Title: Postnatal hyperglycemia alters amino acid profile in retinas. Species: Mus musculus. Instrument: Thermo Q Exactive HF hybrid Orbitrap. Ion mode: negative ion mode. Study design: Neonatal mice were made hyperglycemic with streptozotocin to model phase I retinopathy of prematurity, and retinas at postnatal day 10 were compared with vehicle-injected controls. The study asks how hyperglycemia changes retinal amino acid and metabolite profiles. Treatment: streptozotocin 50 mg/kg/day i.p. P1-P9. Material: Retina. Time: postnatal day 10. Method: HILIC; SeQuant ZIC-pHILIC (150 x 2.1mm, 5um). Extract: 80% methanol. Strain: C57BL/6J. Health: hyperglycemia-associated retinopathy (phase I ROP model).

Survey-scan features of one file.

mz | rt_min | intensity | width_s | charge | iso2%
189.969 | 12.08 | 3.1e4 | 21 | - | -
260.023 | 12.08 | 2.9e4 | 20 | - | -
140.011 | 12.08 | 2.8e4 | 17 | - | -
420.037 | 12.08 | 2.8e4 | 12 | - | -
86.024 | 12.08 | 2.8e4 | 40 | - | -
208.017 | 12.08 | 2.4e4 | 26 | - | -
217.082 | 12.08 | 2.3e4 | 16 | - | -
225.061 | 12.08 | 1.9e4 | 13 | - | -
192.013 | 12.11 | 1.5e5 | 18 | 1 | -
162.040 | 12.11 | 1.3e5 | 22 | 1 | -
249.984 | 12.11 | 8.7e4 | 15 | - | -
108.041 | 12.13 | 1.6e5 | 15 | - | -
68.049 | 12.13 | 6.0e4 | 16 | - | -
307.114 | 12.13 | 6.0e4 | 18 | - | -
489.160 | 12.13 | 4.8e4 | 13 | 1 | -
112.060 | 12.13 | 4.7e4 | 15 | - | -
446.118 | 12.13 | 4.1e4 | 10 | - | -
104.053 | 12.13 | 3.9e4 | 15 | - | -
104.015 | 12.13 | 3.3e4 | 14 | - | -
504.124 | 12.13 | 2.9e4 | 12 | - | -
336.039 | 12.13 | 2.5e4 | 19 | - | -
430.102 | 12.16 | 7.8e4 | 12 | 1 | -
239.077 | 12.16 | 6.7e4 | 18 | - | -
514.054 | 12.16 | 4.3e4 | 11 | 1 | -
111.019 | 12.16 | 3.7e4 | 38 | - | -
122.024 | 12.16 | 3.1e4 | 23 | - | -
274.021 | 12.16 | 2.4e4 | 14 | - | -
166.014 | 12.19 | 7.8e4 | 21 | - | -
385.050 | 12.19 | 7.1e4 | 12 | 1 | -
399.119 | 12.19 | 5.7e4 | 14 | - | -
243.098 | 12.19 | 4.2e4 | 16 | - | -
144.027 | 12.19 | 2.5e4 | 16 | - | -
274.185 | 12.19 | 2.2e4 | 12 | - | -
260.058 | 12.19 | 2.1e4 | 11 | - | -
598.141 | 12.19 | 2.0e4 | 11 | - | -
323.092 | 12.19 | 1.9e4 | 16 | - | -
259.022 | 12.22 | 7.3e4 | 14 | - | -
296.086 | 12.22 | 6.7e4 | 14 | - | -
429.058 | 12.22 | 6.7e4 | 13 | - | -
428.026 | 12.22 | 6.4e4 | 14 | 1 | -
192.017 | 12.22 | 4.9e4 | 12 | - | -
485.140 | 12.22 | 4.3e4 | 9 | - | -
150.993 | 12.22 | 4.1e4 | 21 | - | -
250.093 | 12.22 | 4.0e4 | 13 | - | -
400.055 | 12.22 | 3.5e4 | 16 | - | -
549.101 | 12.22 | 3.1e4 | 10 | - | -
465.130 | 12.22 | 2.9e4 | 11 | - | -
112.018 | 12.22 | 2.8e4 | 9 | - | -
256.093 | 12.22 | 2.8e4 | 12 | - | -
365.114 | 12.22 | 2.6e4 | 12 | - | -
275.101 | 12.22 | 2.5e4 | 14 | - | -
383.039 | 12.22 | 2.5e4 | 12 | - | -
189.971 | 12.22 | 2.1e4 | 10 | - | -
548.150 | 12.22 | 1.9e4 | 9 | - | -
144.029 | 12.22 | 1.8e4 | 17 | - | -
85.028 | 12.24 | 8.7e4 | 12 | - | -
191.996 | 12.24 | 6.9e4 | 14 | - | -
232.010 | 12.24 | 5.5e4 | 14 | - | -
94.963 | 12.24 | 3.0e4 | 8 | - | -
211.999 | 12.24 | 2.9e4 | 17 | - | -
136.547 | 12.24 | 1.9e4 | 14 | - | -
222.872 | 12.24 | 1.8e4 | 14 | - | -
185.056 | 12.26 | 9.8e4 | 14 | 1 | -
73.028 | 12.26 | 8.9e4 | 33 | - | -
147.062 | 12.26 | 6.0e4 | 5 | - | -
338.055 | 12.26 | 5.9e4 | 13 | - | -
94.996 | 12.26 | 2.4e4 | 8 | - | -
444.102 | 12.28 | 2.7e4 | 10 | - | -
360.016 | 12.30 | 8.7e4 | 11 | - | -
196.069 | 12.30 | 4.3e4 | 17 | - | -
306.066 | 12.30 | 3.5e4 | 15 | 2 | -
303.131 | 12.30 | 2.6e4 | 14 | - | -
132.085 | 12.30 | 2.6e4 | 23 | - | -
322.044 | 12.30 | 2.4e4 | 14 | - | -
116.995 | 12.30 | 2.3e4 | 14 | - | -
225.049 | 12.30 | 2.3e4 | 14 | - | -
328.981 | 12.30 | 2.0e4 | 12 | - | -
103.039 | 12.33 | 9.4e4 | 20 | - | -
628.057 | 12.33 | 5.8e4 | 17 | 1 | -
397.130 | 12.33 | 2.4e4 | 19 | - | -
117.041 | 12.33 | 2.1e4 | 16 | - | -
258.038 | 12.35 | 1.8e5 | 12 | 1 | -
334.125 | 12.35 | 1.6e5 | 15 | 1 | -
85.028 | 12.35 | 1.3e5 | 27 | - | -
379.028 | 12.35 | 6.2e4 | 10 | - | -
251.003 | 12.35 | 4.8e4 | 15 | - | -
317.028 | 12.35 | 4.0e4 | 11 | - | -
148.043 | 12.35 | 1.8e4 | 25 | - | -
361.018 | 12.37 | 9.7e4 | 10 | 1 | -
278.034 | 12.37 | 6.4e4 | 30 | - | -
246.968 | 12.37 | 3.1e4 | 12 | - | -
339.057 | 12.39 | 3.4e4 | 16 | - | -
174.051 | 12.39 | 2.9e4 | 12 | - | -
136.990 | 12.39 | 2.6e4 | 13 | - | -
313.004 | 12.39 | 2.0e4 | 41 | - | -
189.051 | 12.41 | 6.7e4 | 15 | - | -
171.040 | 12.43 | 1.1e5 | 15 | 1 | -
147.040 | 12.43 | 5.3e4 | 12 | - | -
243.027 | 12.46 | 6.6e4 | 14 | - | -
341.109 | 12.46 | 5.5e4 | 24 | 1 | -
188.939 | 12.46 | 2.5e4 | 11 | - | -
369.022 | 12.46 | 2.0e4 | 11 | - | -
229.082 | 12.48 | 1.7e5 | 14 | 1 | -
172.957 | 12.48 | 1.2e5 | 15 | - | -
90.970 | 12.48 | 1.1e5 | 40 | - | -
260.088 | 12.48 | 8.1e4 | 22 | 1 | -
533.136 | 12.48 | 3.8e4 | 12 | - | -
254.015 | 12.48 | 3.6e4 | 16 | - | -
190.971 | 12.48 | 3.4e4 | 5 | - | -
162.959 | 12.48 | 3.0e4 | 12 | - | -
122.966 | 12.48 | 2.9e4 | 15 | - | -
196.061 | 12.48 | 2.3e4 | 79 | - | -
166.956 | 12.48 | 2.2e4 | 18 | - | -
551.147 | 12.48 | 2.1e4 | 14 | - | -
192.972 | 12.48 | 2.1e4 | 10 | - | -
390.981 | 12.48 | 2.1e4 | 19 | - | -
275.032 | 12.48 | 2.0e4 | 12 | - | -
152.979 | 12.50 | 6.4e4 | 11 | - | -
364.985 | 12.50 | 4.6e4 | 14 | - | -
385.062 | 12.50 | 3.3e4 | 24 | - | -
213.001 | 12.50 | 2.2e4 | 14 | - | -
426.162 | 12.50 | 1.8e4 | 12 | - | -
130.022 | 12.53 | 9.6e4 | 28 | 1 | -
106.040 | 12.53 | 5.7e4 | 6 | - | -
382.995 | 12.53 | 4.6e4 | 12 | - | -
191.066 | 12.53 | 3.4e4 | 18 | - | -
211.034 | 12.53 | 2.4e4 | 25 | - | -
293.012 | 12.53 | 2.1e4 | 12 | - | -
129.044 | 12.53 | 2.1e4 | 18 | - | -
189.978 | 12.53 | 1.8e4 | 11 | - | -
367.052 | 12.55 | 4.7e4 | 23 | - | -
130.997 | 12.55 | 1.8e4 | 21 | - | -
268.086 | 12.58 | 5.5e4 | 14 | - | -
201.985 | 12.58 | 4.6e4 | 9 | - | -
83.013 | 12.58 | 3.8e4 | 23 | - | -
261.016 | 12.58 | 2.0e4 | 10 | - | -
99.008 | 12.60 | 1.6e5 | 28 | 1 | -
146.997 | 12.60 | 3.3e4 | 22 | - | -
94.963 | 12.60 | 3.0e4 | 23 | - | -
448.113 | 12.60 | 2.9e4 | 15 | - | -
324.994 | 12.60 | 2.4e4 | 7 | - | -
231.027 | 12.60 | 2.2e4 | 11 | - | -
354.021 | 12.60 | 1.9e4 | 10 | - | -
303.013 | 12.62 | 1.5e5 | 11 | - | -
275.125 | 12.62 | 6.8e4 | 12 | 1 | -
208.045 | 12.62 | 3.8e4 | 15 | - | -
161.008 | 12.62 | 3.0e4 | 15 | - | -
290.099 | 12.62 | 2.1e4 | 14 | - | -
466.014 | 12.62 | 2.1e4 | 8 | - | -
140.040 | 12.65 | 1.5e5 | 6 | - | -
217.988 | 12.65 | 7.8e4 | 13 | - | -
444.032 | 12.65 | 6.8e4 | 8 | - | -
223.994 | 12.65 | 5.9e4 | 16 | - | -
340.997 | 12.65 | 3.9e4 | 9 | - | -
350.049 | 12.65 | 3.0e4 | 11 | - | -
585.051 | 12.65 | 2.1e4 | 7 | - | -
194.868 | 12.65 | 1.8e4 | 42 | - | -
332.039 | 12.67 | 2.0e4 | 11 | - | -
161.993 | 12.69 | 1.6e5 | 16 | - | -
391.033 | 12.69 | 8.5e4 | 7 | 1 | -
422.050 | 12.69 | 5.7e4 | 9 | - | -
390.036 | 12.69 | 2.4e4 | 7 | - | -
180.003 | 12.69 | 2.1e4 | 19 | - | -
661.047 | 12.69 | 2.1e4 | 6 | - | -
323.077 | 12.69 | 1.9e4 | 12 | - | -
563.069 | 12.69 | 1.9e4 | 8 | - | -
96.985 | 12.71 | 9.9e4 | 5 | - | -
409.043 | 12.71 | 9.5e4 | 6 | - | -
427.053 | 12.71 | 5.9e4 | 8 | 1 | -
421.039 | 12.71 | 4.7e4 | 12 | - | -
370.031 | 12.71 | 3.4e4 | 12 | - | -
408.046 | 12.71 | 3.4e4 | 5 | - | -
197.103 | 12.71 | 3.2e4 | 16 | - | -
520.027 | 12.71 | 3.1e4 | 9 | - | -
173.067 | 12.71 | 2.8e4 | 12 | - | -
421.123 | 12.71 | 2.6e4 | 9 | - | -
407.027 | 12.71 | 2.3e4 | 10 | - | -
148.963 | 12.71 | 2.0e4 | 8 | - | -
280.103 | 12.73 | 1.5e5 | 16 | - | -
379.008 | 12.73 | 1.2e5 | 10 | - | -
297.955 | 12.73 | 6.0e4 | 12 | - | -
141.008 | 12.73 | 6.0e4 | 16 | - | -
275.082 | 12.73 | 4.8e4 | 13 | - | -
316.034 | 12.73 | 4.0e4 | 26 | 1 | -
240.018 | 12.73 | 3.8e4 | 22 | - | -
618.004 | 12.73 | 3.7e4 | 9 | - | -
759.024 | 12.73 | 2.9e4 | 7 | - | -
378.081 | 12.73 | 2.9e4 | 12 | - | -
439.049 | 12.73 | 2.7e4 | 18 | - | -
498.967 | 12.73 | 2.4e4 | 9 | - | -
425.038 | 12.73 | 1.9e4 | 8 | - | -
259.970 | 12.78 | 1.2e5 | 14 | - | -
298.023 | 12.78 | 8.2e4 | 26 | - | -
357.947 | 12.78 | 5.6e4 | 15 | - | -
476.985 | 12.78 | 5.2e4 | 10 | - | -
715.981 | 12.78 | 3.8e4 | 10 | - | -
337.011 | 12.78 | 3.7e4 | 12 | - | -
813.958 | 12.78 | 3.1e4 | 9 | - | -
377.921 | 12.78 | 2.1e4 | 13 | - | -
219.977 | 12.80 | 1.4e5 | 13 | - | -
